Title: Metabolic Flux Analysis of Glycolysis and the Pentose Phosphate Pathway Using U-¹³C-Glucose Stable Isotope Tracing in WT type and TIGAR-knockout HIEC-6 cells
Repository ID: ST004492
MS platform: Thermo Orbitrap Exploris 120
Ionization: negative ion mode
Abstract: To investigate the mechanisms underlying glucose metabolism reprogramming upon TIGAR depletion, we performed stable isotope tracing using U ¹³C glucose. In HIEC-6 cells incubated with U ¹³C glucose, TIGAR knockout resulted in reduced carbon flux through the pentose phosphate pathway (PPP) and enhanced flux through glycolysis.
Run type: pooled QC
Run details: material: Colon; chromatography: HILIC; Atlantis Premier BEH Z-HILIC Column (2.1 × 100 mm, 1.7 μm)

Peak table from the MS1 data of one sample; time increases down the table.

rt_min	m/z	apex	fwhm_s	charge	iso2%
7.89	109.016	1.4e5	3	-	-
7.89	107.024	6.2e4	52	-	-
7.89	134.901	2.3e4	7	-	-
7.90	84.991	1.7e5	3	-	-
7.90	80.002	2.2e5	16	-	-
7.90	132.900	1.9e5	3	-	-
7.90	118.016	1.7e5	10	-	-
7.90	104.013	1.1e5	8	-	-
7.91	88.040	7.7e4	5	-	-
7.91	116.072	6.6e4	5	-	-
7.91	120.035	3.7e4	2	-	-
7.92	137.892	1.4e5	6	-	-
7.92	112.986	1.1e5	7	-	-
7.92	122.035	4.4e4	3	-	-
7.92	96.009	4.0e4	7	-	-
7.93	117.021	1.5e5	11	-	-
7.93	116.923	8.7e4	7	-	-
7.93	78.959	1.5e5	3	-	-
7.93	96.970	1.4e5	11	-	-
7.93	111.020	5.3e4	96	-	-
7.94	73.029	2.2e5	3	-	-
7.94	98.025	5.2e4	4	-	-
7.95	101.061	2.1e5	3	-	-
7.95	143.108	7.0e4	3	-	-
7.95	99.926	2.3e5	5	-	-
7.96	84.991	1.8e5	4	-	-
7.96	82.954	6.7e4	4	-	-
7.97	101.061	2.2e5	2	-	-
7.97	109.016	1.3e5	5	-	-
7.97	104.013	1.1e5	4	-	-
7.97	112.986	1.1e5	2	-	-
7.97	120.020	6.0e4	8	-	-
7.97	116.072	6.0e4	3	1	-
7.97	79.018	5.9e4	6	-	-
7.97	111.031	2.5e4	84	-	-
7.98	78.959	1.4e5	4	-	-
7.98	112.999	7.4e4	5	-	-
7.98	134.011	7.3e4	7	-	-
7.98	144.032	1.1e5	21	-	-
8.00	130.087	1.3e5	35	-	-
8.00	88.040	7.3e4	3	-	-
8.00	74.025	5.1e4	3	-	-
8.00	126.905	3.5e4	171	-	-
8.00	94.018	2.0e4	51	-	-
8.00	132.900	1.9e5	9	-	-
8.00	112.986	1.0e5	2	-	-
8.02	116.923	8.6e4	9	-	-
8.03	85.004	1.2e5	3	-	-
8.03	83.025	9.9e4	4	-	-
8.03	94.981	7.8e4	4	-	-
8.03	82.954	7.6e4	16	-	-
8.03	134.889	3.0e4	23	-	-
8.03	98.949	1.6e5	4	-	-
8.03	137.892	1.4e5	6	-	-
8.03	122.035	3.9e4	3	-	-
8.04	120.020	6.8e4	34	-	-
8.04	116.941	2.2e4	13	-	-
8.05	118.016	1.7e5	6	-	-
8.05	104.013	1.1e5	4	-	-
8.05	88.040	7.4e4	7	-	-
8.05	116.937	3.4e4	9	-	-
8.06	101.061	2.2e5	4	-	-
8.06	128.035	1.0e5	10	-	-
8.06	92.013	8.0e4	20	1	-
8.06	112.999	7.5e4	2	-	-
8.06	119.947	2.0e4	8	-	-
8.06	134.047	1.6e5	2	-	-
8.07	73.029	2.2e5	9	-	-
8.07	118.933	1.0e5	29	-	-
8.07	98.025	5.2e4	7	-	-
8.08	135.042	2.6e5	10	-	-
8.08	98.949	1.8e5	10	-	-
8.08	109.016	1.3e5	9	-	-
8.08	78.959	1.2e5	4	-	-
8.08	112.986	1.1e5	6	-	-
8.08	116.072	6.0e4	3	-	-
8.08	99.926	2.1e5	3	-	-
8.09	134.047	1.6e5	2	-	-
8.09	96.009	4.4e4	18	-	-
8.10	137.892	1.4e5	4	-	-
8.10	76.970	3.7e4	14	-	-
8.11	89.024	1.7e5	10	-	-
8.11	85.004	1.7e5	7	-	-
8.11	104.013	1.1e5	3	-	-
8.11	134.047	1.5e5	3	-	-
8.12	80.002	2.0e5	3	-	-
8.13	99.926	2.1e5	2	-	-
8.13	134.889	3.1e4	8	-	-
8.13	114.921	1.9e4	12	-	-
8.14	143.108	7.1e4	4	-	-
8.14	96.970	1.3e5	8	-	-
8.14	119.017	9.1e4	7	-	-
8.15	99.926	2.2e5	5	-	-
8.15	121.016	2.0e5	3	-	-
8.15	84.991	1.7e5	6	-	-
8.15	118.016	1.7e5	11	-	-
8.15	89.024	1.7e5	5	-	-
8.15	112.986	1.1e5	3	-	-
8.15	94.981	7.7e4	4	-	-
8.15	79.018	6.0e4	6	-	-
